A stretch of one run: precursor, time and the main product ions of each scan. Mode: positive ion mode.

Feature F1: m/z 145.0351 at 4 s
{"moz": [84.9597, 97.0076, 104.0084, 121.9661, 122.0192],
 "height": [0.13, 0.07, 0.04, 0.16, 1.00]}

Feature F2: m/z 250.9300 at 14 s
{"moz": [62.9850, 114.8930, 145.0165, 165.9663, 190.9976, 209.0088],
 "height": [0.07, 1.00, 0.09, 0.08, 0.14, 0.47]}

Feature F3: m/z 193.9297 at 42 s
{"moz": [58.0655, 107.0489, 135.0438, 170.9135, 188.9241, 193.9297],
 "height": [0.25, 0.06, 1.00, 0.10, 0.20, 0.19]}

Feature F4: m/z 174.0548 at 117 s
{"moz": [132.0804, 174.0548],
 "height": [0.04, 1.00]}

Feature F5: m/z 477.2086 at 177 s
{"moz": [70.0654, 72.0810, 84.0443, 110.0708, 171.8917, 240.2946, 248.7260, 477.2099],
 "height": [0.09, 0.11, 0.09, 0.11, 0.08, 0.07, 0.07, 1.00]}

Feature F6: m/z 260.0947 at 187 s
{"moz": [81.0699, 109.0646, 116.9294, 178.0164, 260.0937],
 "height": [0.27, 0.11, 0.06, 1.00, 0.74]}

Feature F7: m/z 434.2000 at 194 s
{"moz": [76.0216, 99.0800, 127.1114, 130.0499, 159.0836, 162.0215, 179.0481, 202.1255, 287.1419, 288.1460],
 "height": [0.42, 0.11, 0.25, 0.07, 1.00, 0.40, 0.38, 0.17, 0.68, 0.12]}

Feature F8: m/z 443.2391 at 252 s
{"moz": [78.9041, 111.8525, 207.0296, 211.0628, 229.0749, 269.1053, 316.0236, 351.1852, 369.1955, 387.2090],
 "height": [0.10, 0.13, 0.11, 0.12, 0.25, 0.43, 0.17, 0.28, 1.00, 0.13]}

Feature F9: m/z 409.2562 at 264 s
{"moz": [51.0757, 229.0756, 259.8137, 269.1036, 333.1742, 369.1960, 409.2583],
 "height": [0.05, 0.11, 0.09, 0.13, 0.11, 0.32, 1.00]}

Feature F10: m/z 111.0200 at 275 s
{"moz": [55.0547, 70.9421, 70.9581, 77.9988, 87.0041, 88.0043, 88.9522, 89.0021, 97.0095, 98.0071],
 "height": [0.14, 0.56, 0.10, 0.10, 0.40, 1.00, 0.17, 0.16, 0.34, 0.11]}

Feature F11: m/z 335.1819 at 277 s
{"moz": [54.9677, 62.9134, 62.9840, 95.8729, 155.0488, 196.9881, 288.1149, 288.2028, 335.1825],
 "height": [0.04, 0.04, 0.05, 0.05, 0.05, 0.06, 0.05, 0.05, 1.00]}

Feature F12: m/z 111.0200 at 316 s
{"moz": [70.9420, 70.9580, 77.9989, 87.0041, 88.0042, 88.9523, 89.0020, 96.0092, 97.0095, 98.0073],
 "height": [0.45, 0.07, 0.18, 0.82, 1.00, 0.15, 0.25, 0.06, 0.45, 0.09]}

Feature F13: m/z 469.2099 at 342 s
{"moz": [79.0629, 104.1068, 105.9614, 184.0729, 195.9791, 267.0915, 323.1155, 331.1573, 349.1682, 367.1791],
 "height": [0.05, 0.06, 0.05, 0.22, 0.06, 0.12, 0.06, 0.32, 1.00, 0.67]}

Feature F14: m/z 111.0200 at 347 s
{"moz": [70.9420, 70.9581, 77.9989, 87.0040, 88.0042, 88.9522, 89.0019, 96.0091, 97.0094, 98.0070],
 "height": [0.30, 0.04, 0.16, 0.63, 1.00, 0.10, 0.21, 0.04, 0.37, 0.09]}

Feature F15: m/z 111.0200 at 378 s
{"moz": [70.9420, 77.9988, 87.0040, 88.0042, 88.9522, 89.0019, 96.0092, 97.0094, 98.0070],
 "height": [0.20, 0.11, 0.60, 1.00, 0.08, 0.21, 0.05, 0.43, 0.08]}

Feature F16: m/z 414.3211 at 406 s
{"moz": [60.0447, 81.0698, 83.0853, 95.0854, 154.1223, 178.1591, 184.0730, 263.2375, 280.2631, 414.3191],
 "height": [0.09, 0.14, 0.07, 0.11, 0.07, 0.07, 0.09, 0.10, 0.11, 1.00]}

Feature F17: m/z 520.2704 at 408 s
{"moz": [104.1070, 136.9310, 154.9415, 172.9516, 197.9831, 210.9676, 228.9784, 421.2058, 459.2186, 477.2286],
 "height": [0.07, 0.27, 0.66, 0.47, 0.11, 0.49, 0.27, 0.07, 0.25, 1.00]}

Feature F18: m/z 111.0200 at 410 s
{"moz": [70.9420, 77.9988, 87.0040, 88.0042, 89.0019, 97.0095, 98.0071],
 "height": [0.09, 0.07, 0.38, 1.00, 0.23, 0.37, 0.09]}

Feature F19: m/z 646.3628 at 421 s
{"moz": [86.0964, 124.9993, 146.9816, 184.0730, 463.3026],
 "height": [0.28, 0.06, 0.12, 1.00, 0.08]}

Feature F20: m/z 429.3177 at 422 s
{"moz": [86.0965, 106.0403, 184.0734, 270.0518, 429.3179],
 "height": [0.03, 0.03, 0.19, 0.03, 1.00]}

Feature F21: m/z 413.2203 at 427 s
{"moz": [184.0731, 221.1304, 241.8874, 266.1474, 293.1779, 311.1882, 329.1983, 367.2143],
 "height": [0.21, 0.07, 0.07, 0.06, 0.46, 1.00, 0.07, 0.09]}

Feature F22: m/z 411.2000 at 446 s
{"moz": [157.0159, 167.0357, 181.0522, 189.0057, 195.0673, 231.0155, 243.0163, 257.0313, 336.1717, 411.2034],
 "height": [0.16, 0.13, 0.27, 0.34, 0.15, 0.14, 0.33, 0.15, 0.14, 1.00]}

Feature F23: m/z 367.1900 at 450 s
{"moz": [116.9719, 130.9999, 158.9949, 173.0104, 174.9897, 177.0054, 189.0054, 285.1345, 303.1462, 321.1569],
 "height": [0.36, 0.20, 0.33, 0.50, 0.52, 0.30, 0.53, 0.20, 1.00, 0.46]}

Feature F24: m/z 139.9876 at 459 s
{"moz": [57.9352, 74.0966, 98.9612, 116.9717, 139.9876],
 "height": [0.17, 0.12, 0.10, 1.00, 0.05]}

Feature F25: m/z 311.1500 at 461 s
{"moz": [130.9999, 143.0001, 157.0156, 170.9949, 174.9897, 181.0514, 185.0104, 189.0054, 199.0260, 203.0208],
 "height": [0.34, 0.20, 0.18, 0.22, 0.59, 0.15, 0.50, 1.00, 0.29, 0.40]}

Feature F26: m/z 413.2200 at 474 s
{"moz": [130.9995, 153.0206, 157.0154, 166.9846, 181.0517, 231.0162, 245.0311, 259.0470, 273.0623, 413.2177],
 "height": [0.36, 0.25, 0.31, 0.29, 0.31, 0.53, 0.88, 1.00, 0.32, 0.83]}

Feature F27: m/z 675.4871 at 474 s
{"moz": [95.0852, 97.0773, 184.0728, 279.1855, 319.1937, 320.1963, 321.2098, 337.2040, 339.2198, 395.2447],
 "height": [0.04, 0.04, 0.28, 0.05, 1.00, 0.06, 0.46, 0.86, 0.72, 0.08]}

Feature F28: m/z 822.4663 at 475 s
{"moz": [86.0965, 88.9974, 184.0732, 327.2264, 430.1723],
 "height": [0.14, 0.07, 1.00, 0.31, 0.07]}

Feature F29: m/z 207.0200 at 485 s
{"moz": [115.9640, 116.9725, 133.9745, 156.9906, 165.9907, 184.0013],
 "height": [1.00, 0.05, 0.27, 0.05, 0.08, 0.11]}

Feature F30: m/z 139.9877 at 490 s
{"moz": [57.9352, 74.0966, 98.9612, 116.9718, 139.9877],
 "height": [0.16, 0.05, 0.10, 1.00, 0.05]}

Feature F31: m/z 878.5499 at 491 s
{"moz": [86.0964, 146.9810, 184.0732, 185.0777, 291.3321, 436.6605, 459.4599, 604.2684],
 "height": [0.57, 0.08, 1.00, 0.10, 0.06, 0.07, 0.07, 0.06]}

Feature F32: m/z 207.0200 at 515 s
{"moz": [115.9640, 133.9745, 156.9908, 165.9910, 184.0013],
 "height": [1.00, 0.24, 0.04, 0.08, 0.12]}

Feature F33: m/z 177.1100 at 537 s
{"moz": [91.9150, 94.8992, 119.0488, 135.9260, 136.0865, 137.0945, 153.9367, 153.9795],
 "height": [0.16, 0.17, 0.55, 0.81, 0.28, 0.16, 1.00, 0.18]}

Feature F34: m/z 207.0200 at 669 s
{"moz": [115.9640, 122.9243, 133.9745, 165.9910, 184.0024],
 "height": [1.00, 0.04, 0.23, 0.04, 0.15]}

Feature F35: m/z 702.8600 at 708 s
{"moz": [90.9764, 158.9639, 184.0729, 226.9511, 362.9265],
 "height": [0.55, 0.57, 0.09, 1.00, 0.12]}

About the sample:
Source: Mus musculus
MS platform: Q Exactive
Preparation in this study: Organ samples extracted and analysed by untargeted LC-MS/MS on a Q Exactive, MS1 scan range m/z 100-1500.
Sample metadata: sex: female; material: heart
Project: ABX 3D Mouse Plates 22-28
